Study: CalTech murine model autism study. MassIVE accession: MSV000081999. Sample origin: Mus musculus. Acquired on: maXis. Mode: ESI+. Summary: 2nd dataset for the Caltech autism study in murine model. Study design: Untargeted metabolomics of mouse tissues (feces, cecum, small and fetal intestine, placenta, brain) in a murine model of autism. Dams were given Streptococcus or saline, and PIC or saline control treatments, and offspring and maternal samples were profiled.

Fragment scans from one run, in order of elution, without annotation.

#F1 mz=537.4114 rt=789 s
| m/z | rel. int. |
|---|---|
| 117.0923 | 3 |
| 120.9129 | 2 |
| 121.1027 | 2 |
| 123.0420 | 3 |
| 151.1431 | 2 |
| 223.2011 | 4 |
| 262.2509 | 8 |
| 263.2607 | 2 |
| 268.2648 | 4 |
| 280.1726 | 3 |
| 282.2779 | 8 |
| 283.2831 | 2 |
| 298.2360 | 5 |
| 312.2339 | 2 |
| 415.7975 | 3 |
| 516.3647 | 2 |
| 518.4912 | 3 |
| 519.5018 | 2 |
| 522.4844 | 4 |
| 534.4406 | 2 |
| 535.3189 | 2 |
| 537.4122 | 100 |

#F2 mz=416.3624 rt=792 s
| m/z | rel. int. |
|---|---|
| 85.0267 | 2 |
| 115.0514 | 3 |
| 123.0768 | 6 |
| 131.0900 | 3 |
| 135.0808 | 4 |
| 137.0589 | 4 |
| 150.0677 | 20 |
| 151.0463 | 3 |
| 151.0751 | 75 |
| 152.0805 | 14 |
| 164.0803 | 3 |
| 176.0832 | 5 |
| 177.0890 | 6 |
| 178.0949 | 4 |
| 191.1047 | 13 |
| 192.1104 | 4 |
| 205.1112 | 4 |
| 210.9837 | 3 |
| 339.1945 | 3 |
| 373.3063 | 3 |
| 374.7586 | 2 |
| 416.3649 | 100 |

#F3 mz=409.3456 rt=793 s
| m/z | rel. int. |
|---|---|
| 111.0789 | 7 |
| 123.0777 | 4 |
| 126.1358 | 5 |
| 139.1525 | 4 |
| 183.1175 | 6 |
| 189.1245 | 5 |
| 190.1623 | 6 |
| 191.1428 | 6 |
| 201.0392 | 5 |
| 235.1340 | 5 |
| 241.1923 | 5 |
| 254.1732 | 4 |
| 257.2222 | 7 |
| 293.1700 | 5 |
| 319.0083 | 8 |
| 322.9121 | 5 |
| 325.2693 | 7 |
| 327.2137 | 7 |
| 372.0073 | 8 |
| 382.9560 | 5 |
| 407.2146 | 11 |
| 409.3464 | 100 |

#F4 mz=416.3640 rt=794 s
| m/z | rel. int. |
|---|---|
| 85.1015 | 2 |
| 122.0724 | 3 |
| 123.0792 | 5 |
| 135.0820 | 2 |
| 137.0581 | 2 |
| 145.1015 | 2 |
| 150.0661 | 21 |
| 151.0748 | 56 |
| 152.0816 | 10 |
| 153.0795 | 1 |
| 163.0735 | 2 |
| 164.0867 | 3 |
| 177.0923 | 4 |
| 179.1008 | 1 |
| 187.1150 | 1 |
| 191.1067 | 14 |
| 192.1150 | 1 |
| 416.3637 | 100 |

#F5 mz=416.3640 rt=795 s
| m/z | rel. int. |
|---|---|
| 119.0850 | 2 |
| 123.0788 | 2 |
| 135.0801 | 3 |
| 149.0960 | 2 |
| 150.0669 | 18 |
| 151.0747 | 73 |
| 152.0809 | 9 |
| 163.0719 | 2 |
| 165.0906 | 3 |
| 177.0886 | 6 |
| 191.1056 | 20 |
| 205.1196 | 4 |
| 219.1377 | 2 |
| 416.3636 | 100 |

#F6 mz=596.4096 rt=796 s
| m/z | rel. int. |
|---|---|
| 173.0840 | 6 |
| 186.0917 | 4 |
| 188.1071 | 5 |
| 189.0791 | 7 |
| 204.1012 | 86 |
| 205.1049 | 10 |
| 310.3111 | 7 |
| 322.1423 | 12 |
| 323.1503 | 24 |
| 324.1547 | 5 |
| 334.1418 | 9 |
| 348.1591 | 13 |
| 362.1751 | 6 |
| 376.1862 | 6 |
| 378.2066 | 7 |
| 390.2069 | 5 |
| 444.2545 | 9 |
| 445.2578 | 7 |
| 512.3151 | 28 |
| 513.3203 | 9 |
| 593.6026 | 3 |
| 596.4087 | 100 |

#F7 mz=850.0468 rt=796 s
| m/z | rel. int. |
|---|---|
| 87.0451 | 2 |
| 121.0974 | 2 |
| 175.9856 | 4 |
| 176.1372 | 3 |
| 195.1538 | 3 |
| 233.1815 | 2 |
| 451.9414 | 3 |
| 471.9480 | 2 |
| 523.9572 | 3 |
| 543.9664 | 3 |
| 563.9664 | 4 |
| 655.9766 | 3 |
| 675.9846 | 9 |
| 808.0023 | 100 |
| 808.1170 | 2 |
| 809.0109 | 15 |
| 846.0471 | 2 |
| 847.5983 | 3 |
| 850.0414 | 34 |

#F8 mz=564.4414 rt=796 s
| m/z | rel. int. |
|---|---|
| 145.1016 | 3 |
| 174.0949 | 3 |
| 188.1060 | 6 |
| 202.1227 | 12 |
| 217.1431 | 5 |
| 252.2703 | 5 |
| 264.2685 | 12 |
| 282.2755 | 7 |
| 283.2781 | 4 |
| 310.3083 | 3 |
| 520.3792 | 13 |
| 536.4072 | 3 |
| 544.5135 | 4 |
| 545.4965 | 4 |
| 548.4055 | 23 |
| 549.4084 | 4 |
| 550.5274 | 7 |
| 561.3188 | 9 |
| 561.5150 | 6 |
| 562.4375 | 16 |
| 562.5113 | 3 |
| 564.4399 | 100 |

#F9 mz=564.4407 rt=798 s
| m/z | rel. int. |
|---|---|
| 95.0850 | 4 |
| 123.1149 | 5 |
| 188.1049 | 6 |
| 202.1225 | 13 |
| 203.1272 | 6 |
| 217.1491 | 9 |
| 252.2663 | 8 |
| 262.2531 | 4 |
| 264.2673 | 70 |
| 265.2702 | 8 |
| 282.2809 | 21 |
| 283.2863 | 5 |
| 310.3105 | 10 |
| 520.3799 | 9 |
| 544.5071 | 36 |
| 545.5095 | 17 |
| 546.5098 | 6 |
| 548.4088 | 10 |
| 549.4190 | 9 |
| 561.3290 | 9 |
| 562.5018 | 5 |
| 564.4410 | 100 |

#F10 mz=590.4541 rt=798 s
| m/z | rel. int. |
|---|---|
| 95.0841 | 3 |
| 175.0918 | 3 |
| 187.0979 | 2 |
| 188.1080 | 3 |
| 202.1234 | 10 |
| 204.1013 | 2 |
| 217.1413 | 5 |
| 254.0836 | 2 |
| 310.3108 | 5 |
| 327.3387 | 4 |
| 334.1418 | 3 |
| 348.1589 | 2 |
| 348.2558 | 3 |
| 449.3733 | 2 |
| 530.3956 | 2 |
| 546.4100 | 3 |
| 561.4119 | 2 |
| 574.4235 | 13 |
| 575.4226 | 5 |
| 587.4821 | 3 |
| 588.4581 | 5 |
| 590.4567 | 100 |

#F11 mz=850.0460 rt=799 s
| m/z | rel. int. |
|---|---|
| 87.0434 | 11 |
| 115.0763 | 2 |
| 117.0950 | 4 |
| 145.0829 | 3 |
| 175.1320 | 6 |
| 203.1235 | 3 |
| 215.1774 | 3 |
| 233.1718 | 3 |
| 291.2110 | 3 |
| 299.9257 | 4 |
| 319.9301 | 2 |
| 563.9698 | 3 |
| 675.9843 | 12 |
| 807.9316 | 3 |
| 808.0032 | 100 |
| 808.9987 | 11 |
| 809.9955 | 3 |
| 846.5928 | 3 |
| 847.5661 | 3 |
| 847.6429 | 3 |
| 850.0506 | 26 |

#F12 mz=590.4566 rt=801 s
| m/z | rel. int. |
|---|---|
| 121.1014 | 2 |
| 142.9355 | 2 |
| 201.1124 | 3 |
| 201.1647 | 2 |
| 202.1231 | 13 |
| 216.1365 | 4 |
| 217.1439 | 3 |
| 258.2607 | 4 |
| 295.1270 | 3 |
| 308.1303 | 6 |
| 310.3102 | 9 |
| 327.3408 | 4 |
| 546.3932 | 6 |
| 547.3969 | 4 |
| 561.4171 | 2 |
| 574.3684 | 3 |
| 574.4248 | 30 |
| 575.4271 | 19 |
| 576.4373 | 6 |
| 587.5551 | 9 |
| 588.5555 | 3 |
| 590.4550 | 100 |

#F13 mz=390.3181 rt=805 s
| m/z | rel. int. |
|---|---|
| 97.1002 | 4 |
| 106.0639 | 100 |
| 107.0703 | 10 |
| 119.0832 | 2 |
| 123.0825 | 4 |
| 135.1214 | 3 |
| 142.1222 | 3 |
| 157.1215 | 3 |
| 219.1742 | 4 |
| 225.0427 | 4 |
| 265.2463 | 3 |
| 296.2473 | 4 |
| 313.1831 | 4 |
| 326.2126 | 3 |
| 333.9966 | 4 |
| 356.3175 | 3 |
| 367.9664 | 3 |
| 373.2658 | 3 |
| 387.1981 | 3 |
| 388.2033 | 8 |
| 388.3902 | 4 |
| 388.4095 | 3 |

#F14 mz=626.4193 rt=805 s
| m/z | rel. int. |
|---|---|
| 149.0967 | 21 |
| 151.0743 | 3 |
| 176.0695 | 15 |
| 187.1096 | 14 |
| 189.1260 | 3 |
| 190.0845 | 5 |
| 215.1797 | 4 |
| 232.1332 | 3 |
| 268.2956 | 4 |
| 299.0705 | 4 |
| 327.1760 | 3 |
| 366.1806 | 4 |
| 412.3153 | 3 |
| 477.0038 | 4 |
| 583.4004 | 4 |
| 598.3723 | 4 |
| 598.4281 | 23 |
| 599.4397 | 12 |
| 623.4662 | 5 |
| 624.3765 | 3 |
| 624.5053 | 6 |
| 626.4199 | 100 |

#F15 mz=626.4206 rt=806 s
| m/z | rel. int. |
|---|---|
| 137.1062 | 5 |
| 149.1006 | 14 |
| 149.1333 | 7 |
| 187.1153 | 8 |
| 217.1416 | 15 |
| 308.2571 | 9 |
| 324.3239 | 7 |
| 325.2208 | 8 |
| 348.2720 | 6 |
| 516.3652 | 5 |
| 584.4241 | 6 |
| 585.4044 | 6 |
| 589.5181 | 9 |
| 598.4271 | 30 |
| 599.4272 | 15 |
| 606.6183 | 8 |
| 616.4772 | 8 |
| 623.0297 | 7 |
| 623.3569 | 9 |
| 623.4674 | 9 |
| 623.4960 | 13 |
| 626.4218 | 100 |

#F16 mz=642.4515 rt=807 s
| m/z | rel. int. |
|---|---|
| 174.0897 | 7 |
| 202.1221 | 9 |
| 215.1495 | 7 |
| 216.1003 | 5 |
| 230.1138 | 10 |
| 248.1282 | 42 |
| 364.1905 | 5 |
| 365.1923 | 7 |
| 376.1902 | 8 |
| 377.1943 | 5 |
| 388.2298 | 7 |
| 390.1983 | 5 |
| 418.2394 | 8 |
| 479.2404 | 4 |
| 540.3455 | 9 |
| 624.4406 | 87 |
| 625.4446 | 49 |
| 626.4481 | 11 |
| 639.5178 | 5 |
| 640.4011 | 5 |
| 640.4496 | 8 |
| 642.4507 | 100 |

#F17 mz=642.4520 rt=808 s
| m/z | rel. int. |
|---|---|
| 202.1206 | 21 |
| 213.9224 | 10 |
| 230.1111 | 11 |
| 248.1287 | 58 |
| 350.1745 | 11 |
| 362.1796 | 14 |
| 364.1825 | 12 |
| 365.1872 | 14 |
| 376.1935 | 19 |
| 390.2108 | 12 |
| 404.2225 | 20 |
| 418.2397 | 17 |
| 540.3489 | 11 |
| 624.4398 | 77 |
| 625.4404 | 36 |
| 626.4449 | 23 |
| 626.4825 | 17 |
| 627.4605 | 11 |
| 639.5201 | 18 |
| 640.4014 | 22 |
| 640.9109 | 25 |
| 642.4467 | 100 |

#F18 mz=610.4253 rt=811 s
| m/z | rel. int. |
|---|---|
| 149.0949 | 11 |
| 165.0878 | 12 |
| 187.1116 | 9 |
| 189.0773 | 9 |
| 204.1017 | 93 |
| 205.1060 | 14 |
| 300.1629 | 7 |
| 302.1784 | 18 |
| 336.1622 | 8 |
| 337.1686 | 41 |
| 338.1689 | 8 |
| 346.2020 | 8 |
| 348.1594 | 15 |
| 362.1756 | 13 |
| 391.2157 | 9 |
| 392.2218 | 13 |
| 458.2740 | 12 |
| 526.3330 | 30 |
| 527.3351 | 8 |
| 564.4410 | 7 |
| 607.4569 | 7 |
| 610.4261 | 100 |

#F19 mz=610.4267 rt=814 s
| m/z | rel. int. |
|---|---|
| 135.1145 | 9 |
| 165.0899 | 47 |
| 166.0931 | 8 |
| 174.0901 | 9 |
| 181.1218 | 18 |
| 204.1012 | 64 |
| 205.1080 | 10 |
| 272.1647 | 13 |
| 336.1548 | 8 |
| 337.1676 | 29 |
| 338.1675 | 8 |
| 346.2011 | 12 |
| 362.1766 | 11 |
| 392.2234 | 9 |
| 459.2734 | 9 |
| 526.3262 | 16 |
| 527.3379 | 9 |
| 564.4283 | 11 |
| 579.4562 | 14 |
| 607.4546 | 47 |
| 608.4595 | 16 |
| 610.4272 | 100 |

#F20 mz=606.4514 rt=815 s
| m/z | rel. int. |
|---|---|
| 138.1351 | 5 |
| 165.0926 | 25 |
| 181.1233 | 14 |
| 185.0893 | 4 |
| 204.0995 | 7 |
| 231.1216 | 5 |
| 268.0946 | 10 |
| 283.1282 | 6 |
| 296.1210 | 5 |
| 337.1648 | 9 |
| 526.3323 | 7 |
| 561.4211 | 6 |
| 562.4387 | 5 |
| 563.4345 | 34 |
| 564.4349 | 26 |
| 578.4577 | 25 |
| 579.4608 | 9 |
| 589.4156 | 6 |
| 603.4050 | 17 |
| 604.4321 | 8 |
| 604.5009 | 8 |
| 606.4508 | 100 |

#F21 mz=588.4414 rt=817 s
| m/z | rel. int. |
|---|---|
| 137.0593 | 4 |
| 177.0544 | 24 |
| 183.1137 | 4 |
| 279.1231 | 6 |
| 307.1138 | 8 |
| 308.1274 | 12 |
| 309.1242 | 5 |
| 310.3099 | 5 |
| 334.1786 | 4 |
| 362.1763 | 4 |
| 460.2784 | 7 |
| 488.3163 | 8 |
| 502.3365 | 8 |
| 516.3572 | 4 |
| 530.3627 | 5 |
| 559.4061 | 5 |
| 569.4969 | 5 |
| 574.4182 | 6 |
| 576.4399 | 7 |
| 585.4899 | 5 |
| 586.5121 | 7 |
| 588.4390 | 100 |

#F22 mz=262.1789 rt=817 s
| m/z | rel. int. |
|---|---|
| 118.9680 | 10 |
| 132.0560 | 7 |
| 134.1261 | 4 |
| 164.1018 | 6 |
| 179.1027 | 10 |
| 188.0172 | 13 |
| 217.0104 | 8 |
| 220.1313 | 10 |
| 241.9982 | 9 |
| 262.1815 | 100 |

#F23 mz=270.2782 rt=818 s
| m/z | rel. int. |
|---|---|
| 83.0844 | 5 |
| 88.0766 | 8 |
| 121.0999 | 6 |
| 153.0853 | 4 |
| 194.1221 | 4 |
| 254.2475 | 8 |
| 268.2697 | 6 |
| 270.2767 | 100 |

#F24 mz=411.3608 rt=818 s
| m/z | rel. int. |
|---|---|
| 81.0683 | 5 |
| 95.0495 | 2 |
| 109.0636 | 2 |
| 123.1162 | 4 |
| 131.0832 | 4 |
| 135.1093 | 3 |
| 156.1202 | 3 |
| 158.1233 | 2 |
| 163.1439 | 2 |
| 174.1417 | 2 |
| 211.0747 | 2 |
| 231.2061 | 3 |
| 235.1008 | 3 |
| 259.2369 | 2 |
| 265.9357 | 3 |
| 281.1332 | 3 |
| 303.2719 | 2 |
| 318.0613 | 3 |
| 337.2010 | 3 |
| 383.2180 | 2 |
| 409.3950 | 5 |
| 411.3611 | 100 |

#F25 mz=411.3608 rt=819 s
| m/z | rel. int. |
|---|---|
| 81.0687 | 4 |
| 83.0878 | 6 |
| 109.0641 | 8 |
| 121.0999 | 5 |
| 123.0410 | 4 |
| 136.9915 | 4 |
| 183.1153 | 4 |
| 205.1906 | 5 |
| 217.1167 | 9 |
| 231.2080 | 4 |
| 242.2468 | 5 |
| 247.2104 | 5 |
| 287.1350 | 4 |
| 317.1565 | 4 |
| 323.1071 | 4 |
| 340.3506 | 4 |
| 380.9534 | 6 |
| 389.2968 | 4 |
| 409.1870 | 4 |
| 409.2252 | 15 |
| 409.7473 | 6 |
| 411.3606 | 100 |

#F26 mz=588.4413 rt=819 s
| m/z | rel. int. |
|---|---|
| 133.1015 | 6 |
| 173.1376 | 6 |
| 177.0547 | 5 |
| 202.1230 | 8 |
| 307.1156 | 8 |
| 308.1244 | 6 |
| 334.1407 | 6 |
| 390.2024 | 6 |
| 433.2538 | 8 |
| 460.2989 | 7 |
| 502.3381 | 16 |
| 532.4329 | 6 |
| 545.2947 | 5 |
| 545.4912 | 8 |
| 558.3991 | 6 |
| 559.3998 | 6 |
| 569.4964 | 7 |
| 574.4199 | 7 |
| 576.4386 | 20 |
| 585.5031 | 6 |
| 586.5152 | 6 |
| 588.4390 | 100 |

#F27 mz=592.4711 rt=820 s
| m/z | rel. int. |
|---|---|
| 142.9396 | 7 |
| 188.1088 | 4 |
| 189.1134 | 5 |
| 202.1017 | 4 |
| 202.1223 | 13 |
| 310.3094 | 8 |
| 311.1508 | 3 |
| 327.3335 | 4 |
| 337.2594 | 4 |
| 511.2787 | 10 |
| 512.2816 | 3 |
| 532.4110 | 5 |
| 536.4241 | 3 |
| 548.4019 | 12 |
| 549.4102 | 3 |
| 574.4263 | 4 |
| 576.4433 | 28 |
| 577.4464 | 9 |
| 589.4500 | 8 |
| 589.5450 | 3 |
| 590.4535 | 22 |
| 592.4743 | 100 |

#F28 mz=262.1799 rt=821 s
| m/z | rel. int. |
|---|---|
| 121.0586 | 6 |
| 123.0499 | 8 |
| 140.9876 | 8 |
| 149.0952 | 9 |
| 157.0804 | 8 |
| 161.0979 | 9 |
| 165.1128 | 18 |
| 171.0928 | 6 |
| 189.0885 | 7 |
| 220.1812 | 8 |
| 236.7413 | 4 |
| 245.1586 | 6 |
| 262.1814 | 100 |

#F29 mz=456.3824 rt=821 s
| m/z | rel. int. |
|---|---|
| 111.1206 | 2 |
| 123.1130 | 2 |
| 148.0749 | 5 |
| 158.0977 | 3 |
| 162.0903 | 4 |
| 174.0896 | 5 |
| 190.1194 | 3 |
| 191.1250 | 3 |
| 202.1200 | 11 |
| 218.1525 | 100 |
| 219.1573 | 20 |
| 385.1677 | 2 |
| 400.3223 | 3 |
| 401.3452 | 3 |
| 413.3767 | 10 |
| 414.3892 | 6 |
| 454.3408 | 3 |
| 456.3784 | 16 |

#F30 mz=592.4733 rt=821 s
| m/z | rel. int. |
|---|---|
| 142.9374 | 9 |
| 177.0577 | 3 |
| 202.1234 | 11 |
| 216.1307 | 3 |
| 218.1286 | 3 |
| 308.1270 | 5 |
| 310.3141 | 7 |
| 337.2905 | 6 |
| 462.2903 | 3 |
| 511.2871 | 8 |
| 512.2871 | 3 |
| 546.4186 | 3 |
| 548.4114 | 6 |
| 549.4089 | 5 |
| 564.4391 | 5 |
| 574.4181 | 4 |
| 576.4469 | 32 |
| 577.4498 | 14 |
| 578.4421 | 3 |
| 589.4363 | 9 |
| 590.4664 | 24 |
| 592.4753 | 100 |

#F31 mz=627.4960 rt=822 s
| m/z | rel. int. |
|---|---|
| 135.1175 | 2 |
| 159.1214 | 3 |
| 175.1329 | 3 |
| 177.1281 | 5 |
| 195.9641 | 2 |
| 258.1681 | 5 |
| 284.2949 | 2 |
| 304.2505 | 3 |
| 347.2592 | 21 |
| 349.2797 | 3 |
| 351.1850 | 4 |
| 364.3700 | 2 |
| 384.2931 | 3 |
| 525.3640 | 3 |
| 584.3895 | 2 |
| 607.3848 | 2 |
| 624.4911 | 2 |
| 624.6139 | 3 |
| 625.2995 | 2 |
| 625.3845 | 7 |
| 625.4935 | 9 |
| 627.4943 | 100 |

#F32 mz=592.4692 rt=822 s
| m/z | rel. int. |
|---|---|
| 117.0949 | 2 |
| 177.0588 | 2 |
| 188.1021 | 4 |
| 189.1216 | 3 |
| 202.1209 | 15 |
| 217.1463 | 4 |
| 267.1226 | 2 |
| 294.1052 | 2 |
| 308.1255 | 2 |
| 348.2504 | 3 |
| 511.2828 | 4 |
| 548.4142 | 11 |
| 564.4401 | 4 |
| 574.4282 | 4 |
| 576.4396 | 22 |
| 577.4623 | 6 |
| 588.4233 | 2 |
| 589.4033 | 2 |
| 589.4380 | 7 |
| 589.5225 | 5 |
| 590.4666 | 20 |
| 592.4725 | 100 |

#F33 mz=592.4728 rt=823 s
| m/z | rel. int. |
|---|---|
| 137.1295 | 2 |
| 142.9385 | 4 |
| 187.0992 | 2 |
| 188.1040 | 4 |
| 202.1216 | 7 |
| 217.1439 | 6 |
| 310.3101 | 4 |
| 418.0508 | 2 |
| 420.2552 | 2 |
| 512.2787 | 2 |
| 533.4146 | 2 |
| 548.4073 | 9 |
| 550.4195 | 2 |
| 563.4221 | 3 |
| 574.4306 | 3 |
| 576.4408 | 23 |
| 577.4476 | 9 |
| 589.4535 | 3 |
| 589.4958 | 3 |
| 589.5480 | 2 |
| 590.4728 | 41 |
| 592.4718 | 100 |

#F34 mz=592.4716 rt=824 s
| m/z | rel. int. |
|---|---|
| 165.0921 | 3 |
| 174.0862 | 3 |
| 175.0947 | 2 |
| 188.1032 | 5 |
| 202.1221 | 5 |
| 217.1423 | 3 |
| 241.1760 | 2 |
| 310.3141 | 2 |
| 327.3384 | 2 |
| 348.2507 | 3 |
| 392.2189 | 2 |
| 548.4082 | 5 |
| 549.4174 | 3 |
| 563.4307 | 2 |
| 574.4299 | 4 |
| 575.4430 | 2 |
| 576.4409 | 18 |
| 577.4407 | 8 |
| 589.3457 | 2 |
| 589.4402 | 3 |
| 590.4745 | 57 |
| 592.4711 | 100 |

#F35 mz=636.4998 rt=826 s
| m/z | rel. int. |
|---|---|
| 221.2349 | 14 |
| 283.1206 | 11 |
| 308.1228 | 21 |
| 309.1494 | 15 |
| 313.2728 | 14 |
| 337.1547 | 11 |
| 401.3553 | 12 |
| 406.2338 | 11 |
| 504.3380 | 10 |
| 574.4166 | 12 |
| 592.4417 | 15 |
| 593.4319 | 11 |
| 606.4465 | 35 |
| 616.4392 | 12 |
| 618.4888 | 70 |
| 619.4858 | 47 |
| 620.4867 | 16 |
| 633.4222 | 18 |
| 633.5045 | 32 |
| 634.4460 | 41 |
| 634.5119 | 54 |
| 636.5023 | 100 |

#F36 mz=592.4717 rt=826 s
| m/z | rel. int. |
|---|---|
| 188.1046 | 2 |
| 202.1223 | 6 |
| 217.1459 | 3 |
| 241.1788 | 4 |
| 310.3105 | 2 |
| 489.4290 | 2 |
| 532.4207 | 2 |
| 548.4135 | 4 |
| 576.4399 | 17 |
| 577.4448 | 9 |
| 589.4518 | 3 |
| 589.5065 | 2 |
| 590.4758 | 75 |
| 592.4725 | 100 |

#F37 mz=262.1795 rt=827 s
| m/z | rel. int. |
|---|---|
| 119.0432 | 6 |
| 131.0868 | 6 |
| 132.0540 | 8 |
| 133.0654 | 9 |
| 164.0732 | 12 |
| 165.0916 | 15 |
| 196.0557 | 6 |
| 203.1029 | 7 |
| 220.1770 | 6 |
| 221.1785 | 7 |
| 233.8940 | 3 |
| 239.0341 | 4 |
| 246.8986 | 7 |
| 262.1778 | 100 |

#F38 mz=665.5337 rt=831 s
| m/z | rel. int. |
|---|---|
| 157.1213 | 5 |
| 202.1249 | 4 |
| 353.2581 | 5 |
| 362.1240 | 3 |
| 380.1894 | 3 |
| 488.8602 | 4 |
| 552.3238 | 5 |
| 587.4531 | 3 |
| 607.5526 | 6 |
| 616.4370 | 4 |
| 631.4965 | 5 |
| 632.4747 | 3 |
| 645.5435 | 4 |
| 647.4865 | 5 |
| 648.6234 | 4 |
| 662.5121 | 8 |
| 662.7723 | 8 |
| 663.1133 | 8 |
| 663.4513 | 9 |
| 663.5070 | 4 |
| 663.5728 | 3 |
| 665.5312 | 100 |

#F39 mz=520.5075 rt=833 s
| m/z | rel. int. |
|---|---|
| 124.0445 | 3 |
| 135.1224 | 3 |
| 157.0218 | 3 |
| 164.0827 | 5 |
| 196.2042 | 2 |
| 198.2199 | 2 |
| 234.1559 | 3 |
| 239.2365 | 2 |
| 252.2682 | 12 |
| 253.2721 | 3 |
| 256.2650 | 4 |
| 264.2666 | 100 |
| 265.2226 | 3 |
| 265.2715 | 22 |
| 282.2792 | 23 |
| 283.2816 | 4 |
| 461.2964 | 3 |
| 502.4937 | 7 |
| 517.3702 | 5 |
| 517.5067 | 11 |
| 518.3375 | 3 |
| 520.5109 | 68 |

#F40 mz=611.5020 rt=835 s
| m/z | rel. int. |
|---|---|
| 111.0438 | 2 |
| 139.0625 | 2 |
| 164.9200 | 6 |
| 165.0918 | 4 |
| 263.1635 | 7 |
| 263.2347 | 2 |
| 268.2976 | 3 |
| 269.3054 | 4 |
| 313.2833 | 3 |
| 340.1710 | 3 |
| 449.3578 | 2 |
| 511.4180 | 4 |
| 590.6337 | 2 |
| 591.5298 | 3 |
| 608.4440 | 3 |
| 608.5533 | 3 |
| 608.6276 | 3 |
| 609.3358 | 12 |
| 609.4215 | 2 |
| 609.4855 | 11 |
| 609.6195 | 3 |
| 611.5010 | 100 |

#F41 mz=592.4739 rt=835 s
| m/z | rel. int. |
|---|---|
| 111.1202 | 3 |
| 142.9374 | 7 |
| 161.0873 | 3 |
| 188.1123 | 3 |
| 202.1237 | 14 |
| 219.1737 | 7 |
| 243.0998 | 3 |
| 263.2371 | 3 |
| 282.1171 | 4 |
| 294.2794 | 3 |
| 443.3799 | 6 |
| 548.4163 | 3 |
| 562.4272 | 3 |
| 564.4313 | 5 |
| 565.4408 | 3 |
| 576.4390 | 46 |
| 577.4448 | 15 |
| 578.4484 | 5 |
| 589.3392 | 5 |
| 589.5099 | 3 |
| 590.4655 | 15 |
| 592.4727 | 100 |

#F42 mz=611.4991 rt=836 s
| m/z | rel. int. |
|---|---|
| 154.0855 | 3 |
| 157.1031 | 5 |
| 164.9193 | 6 |
| 165.0982 | 3 |
| 181.1152 | 3 |
| 263.1594 | 20 |
| 264.1641 | 3 |
| 268.2991 | 4 |
| 269.3011 | 4 |
| 353.3101 | 3 |
| 411.3586 | 3 |
| 459.4016 | 3 |
| 511.4081 | 4 |
| 579.6289 | 3 |
| 591.5491 | 5 |
| 593.5203 | 3 |
| 608.4562 | 4 |
| 609.2771 | 3 |
| 609.3392 | 13 |
| 609.4865 | 15 |
| 609.5475 | 4 |
| 611.5011 | 100 |

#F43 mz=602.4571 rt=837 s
| m/z | rel. int. |
|---|---|
| 293.1433 | 5 |
| 294.1389 | 4 |
| 309.1371 | 3 |
| 320.1246 | 7 |
| 321.1388 | 14 |
| 322.1435 | 15 |
| 323.1525 | 10 |
| 334.1403 | 3 |
| 336.1592 | 4 |
| 348.1611 | 6 |
| 376.1993 | 6 |
| 446.2782 | 3 |
| 461.2875 | 4 |
| 474.3018 | 3 |
| 475.3108 | 4 |
| 502.3328 | 4 |
| 516.3507 | 9 |
| 544.3946 | 4 |
| 572.4074 | 4 |
| 587.4343 | 5 |
| 599.4995 | 3 |
| 602.4575 | 100 |

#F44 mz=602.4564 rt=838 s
| m/z | rel. int. |
|---|---|
| 292.1316 | 3 |
| 293.1414 | 6 |
| 294.1465 | 4 |
| 308.1272 | 3 |
| 320.1282 | 3 |
| 321.1346 | 12 |
| 322.1420 | 13 |
| 324.1566 | 2 |
| 334.1409 | 3 |
| 336.1617 | 3 |
| 348.1616 | 3 |
| 376.1879 | 3 |
| 404.2235 | 3 |
| 446.2647 | 3 |
| 474.3051 | 4 |
| 503.3358 | 3 |
| 516.3465 | 6 |
| 530.3613 | 2 |
| 544.3821 | 2 |
| 572.4096 | 3 |
| 587.4319 | 4 |
| 602.4554 | 100 |

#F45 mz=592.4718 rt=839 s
| m/z | rel. int. |
|---|---|
| 142.9406 | 2 |
| 174.0913 | 2 |
| 175.0939 | 1 |
| 188.1066 | 4 |
| 201.1157 | 1 |
| 202.1232 | 11 |
| 203.1246 | 1 |
| 216.1382 | 2 |
| 217.1449 | 4 |
| 264.1039 | 1 |
| 311.2893 | 1 |
| 511.2939 | 1 |
| 532.4159 | 2 |
| 548.4059 | 4 |
| 549.4130 | 3 |
| 550.4245 | 1 |
| 564.4398 | 1 |
| 576.4409 | 24 |
| 577.4447 | 8 |
| 578.4471 | 2 |
| 590.4712 | 7 |
| 592.4727 | 100 |

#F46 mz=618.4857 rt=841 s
| m/z | rel. int. |
|---|---|
| 119.0852 | 3 |
| 176.1067 | 4 |
| 177.1624 | 4 |
| 186.1268 | 4 |
| 188.1054 | 4 |
| 189.1145 | 3 |
| 202.1201 | 8 |
| 212.1012 | 3 |
| 217.1441 | 7 |
| 231.2070 | 3 |
| 265.2500 | 3 |
| 267.2212 | 3 |
| 269.2278 | 3 |
| 575.4360 | 4 |
| 601.4420 | 5 |
| 602.4613 | 14 |
| 603.4608 | 5 |
| 615.4753 | 9 |
| 615.5254 | 19 |
| 616.3016 | 4 |
| 616.4570 | 11 |
| 618.4884 | 100 |

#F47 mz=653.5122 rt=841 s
| m/z | rel. int. |
|---|---|
| 81.0686 | 3 |
| 121.1001 | 4 |
| 161.1290 | 5 |
| 166.0964 | 3 |
| 189.1629 | 4 |
| 233.1529 | 4 |
| 247.1669 | 4 |
| 252.2786 | 4 |
| 262.2493 | 6 |
| 264.2704 | 6 |
| 282.2757 | 5 |
| 308.2205 | 3 |
| 346.2428 | 4 |
| 615.5235 | 4 |
| 616.5656 | 3 |
| 617.4643 | 5 |
| 632.6359 | 5 |
| 635.5839 | 4 |
| 636.6287 | 6 |
| 650.4960 | 5 |
| 651.4869 | 9 |
| 653.5144 | 100 |

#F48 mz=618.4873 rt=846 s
| m/z | rel. int. |
|---|---|
| 188.1026 | 3 |
| 193.7768 | 5 |
| 202.1239 | 12 |
| 203.1285 | 5 |
| 217.1514 | 6 |
| 232.1281 | 5 |
| 277.2031 | 5 |
| 295.1193 | 6 |
| 305.2446 | 4 |
| 321.1324 | 4 |
| 571.5024 | 6 |
| 574.4238 | 6 |
| 575.4385 | 6 |
| 599.5438 | 4 |
| 602.4573 | 17 |
| 603.4613 | 9 |
| 604.4689 | 6 |
| 615.0436 | 5 |
| 615.5262 | 16 |
| 616.4914 | 9 |
| 616.5365 | 9 |
| 618.4861 | 100 |

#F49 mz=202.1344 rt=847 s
| m/z | rel. int. |
|---|---|
| 111.1321 | 7 |
| 120.0565 | 91 |
| 124.1128 | 9 |
| 142.1642 | 18 |
| 178.9825 | 12 |
| 197.9897 | 6 |
| 202.1358 | 100 |

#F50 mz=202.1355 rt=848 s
| m/z | rel. int. |
|---|---|
| 83.0511 | 10 |
| 98.0578 | 5 |
| 120.0559 | 100 |
| 120.1346 | 6 |
| 121.0614 | 10 |
| 122.0550 | 8 |
| 133.9789 | 9 |
| 159.9679 | 7 |
| 174.0882 | 9 |
| 177.9742 | 8 |
| 202.1374 | 79 |

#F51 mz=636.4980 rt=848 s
| m/z | rel. int. |
|---|---|
| 116.9620 | 4 |
| 151.0760 | 6 |
| 164.0738 | 5 |
| 189.1259 | 5 |
| 219.1585 | 5 |
| 232.1321 | 4 |
| 238.1722 | 5 |
| 268.2963 | 6 |
| 286.8773 | 6 |
| 416.3550 | 6 |
| 420.2541 | 5 |
| 562.4603 | 8 |
| 578.4578 | 5 |
| 590.4523 | 7 |
| 591.4612 | 5 |
| 633.4570 | 9 |
| 633.4947 | 10 |
| 633.5374 | 8 |
| 634.4142 | 5 |
| 634.4844 | 16 |
| 634.5685 | 6 |
| 636.4975 | 100 |

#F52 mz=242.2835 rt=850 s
| m/z | rel. int. |
|---|---|
| 86.0593 | 6 |
| 143.9669 | 6 |
| 172.0234 | 7 |
| 186.2180 | 6 |
| 199.1075 | 9 |
| 213.1431 | 5 |
| 242.2811 | 100 |

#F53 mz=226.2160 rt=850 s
| m/z | rel. int. |
|---|---|
| 97.1021 | 8 |
| 119.9745 | 7 |
| 125.0720 | 7 |
| 139.9810 | 4 |
| 140.9951 | 9 |
| 155.0836 | 5 |
| 161.9685 | 35 |
| 178.9566 | 6 |
| 179.9784 | 6 |
| 184.2068 | 17 |
| 184.8826 | 4 |
| 184.9810 | 31 |
| 185.1053 | 5 |
| 185.2090 | 9 |
| 211.1272 | 14 |
| 226.2141 | 100 |

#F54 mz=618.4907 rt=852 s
| m/z | rel. int. |
|---|---|
| 80.9485 | 8 |
| 107.0850 | 6 |
| 165.1255 | 6 |
| 174.0895 | 8 |
| 202.1197 | 10 |
| 294.1082 | 5 |
| 308.1271 | 17 |
| 312.1632 | 8 |
| 334.1466 | 9 |
| 364.1842 | 7 |
| 392.2254 | 6 |
| 515.2998 | 6 |
| 539.9963 | 8 |
| 562.5064 | 6 |
| 563.5198 | 18 |
| 602.4565 | 18 |
| 603.4561 | 8 |
| 615.3616 | 8 |
| 615.4945 | 6 |
| 615.5272 | 7 |
| 616.4866 | 13 |
| 618.4857 | 100 |

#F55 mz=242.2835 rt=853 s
| m/z | rel. int. |
|---|---|
| 99.1158 | 10 |
| 105.0698 | 9 |
| 143.9710 | 7 |
| 156.1851 | 6 |
| 176.9787 | 5 |
| 182.1972 | 5 |
| 195.0894 | 4 |
| 197.9889 | 5 |
| 199.1848 | 6 |
| 199.2191 | 7 |
| 226.2083 | 5 |
| 242.2853 | 100 |

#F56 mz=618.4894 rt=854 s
| m/z | rel. int. |
|---|---|
| 174.0916 | 4 |
| 188.1027 | 4 |
| 278.1149 | 4 |
| 280.0956 | 5 |
| 294.1120 | 17 |
| 295.1171 | 6 |
| 308.1272 | 22 |
| 309.1328 | 10 |
| 322.1415 | 6 |
| 350.1785 | 5 |
| 378.2073 | 8 |
| 406.2393 | 8 |
| 448.2738 | 6 |
| 462.2975 | 5 |
| 490.3289 | 4 |
| 560.4188 | 4 |
| 602.4534 | 10 |
| 603.4603 | 6 |
| 604.4669 | 5 |
| 615.5231 | 5 |
| 616.4725 | 8 |
| 618.4875 | 100 |

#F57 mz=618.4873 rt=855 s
| m/z | rel. int. |
|---|---|
| 267.1207 | 3 |
| 294.1140 | 10 |
| 295.1170 | 6 |
| 308.1288 | 24 |
| 309.1332 | 6 |
| 322.1444 | 5 |
| 364.1993 | 3 |
| 378.2035 | 7 |
| 379.2014 | 3 |
| 392.2190 | 4 |
| 406.2428 | 5 |
| 420.2586 | 5 |
| 434.2726 | 3 |
| 448.2913 | 3 |
| 476.3150 | 4 |
| 490.3265 | 3 |
| 491.3451 | 3 |
| 602.4555 | 6 |
| 603.4515 | 4 |
| 615.5343 | 3 |
| 616.4765 | 7 |
| 618.4883 | 100 |

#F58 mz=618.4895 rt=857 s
| m/z | rel. int. |
|---|---|
| 292.1344 | 4 |
| 294.1116 | 10 |
| 295.1217 | 6 |
| 308.1272 | 10 |
| 309.1328 | 3 |
| 322.1474 | 4 |
| 336.1613 | 3 |
| 350.1760 | 5 |
| 351.1811 | 2 |
| 364.1901 | 5 |
| 378.2041 | 5 |
| 392.2239 | 5 |
| 393.2315 | 4 |
| 406.2358 | 5 |
| 434.2733 | 4 |
| 602.4604 | 6 |
| 603.4607 | 4 |
| 604.4694 | 5 |
| 615.4957 | 3 |
| 615.5697 | 3 |
| 616.4666 | 7 |
| 618.4882 | 100 |

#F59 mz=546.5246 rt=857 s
| m/z | rel. int. |
|---|---|
| 280.2652 | 100 |
| 281.2662 | 18 |
| 543.3911 | 2 |
| 546.5241 | 25 |

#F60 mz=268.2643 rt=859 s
| m/z | rel. int. |
|---|---|
| 148.0885 | 9 |
| 154.9937 | 12 |
| 209.2277 | 10 |
| 213.1134 | 5 |
| 226.2151 | 8 |
| 226.2527 | 11 |
| 268.2654 | 100 |
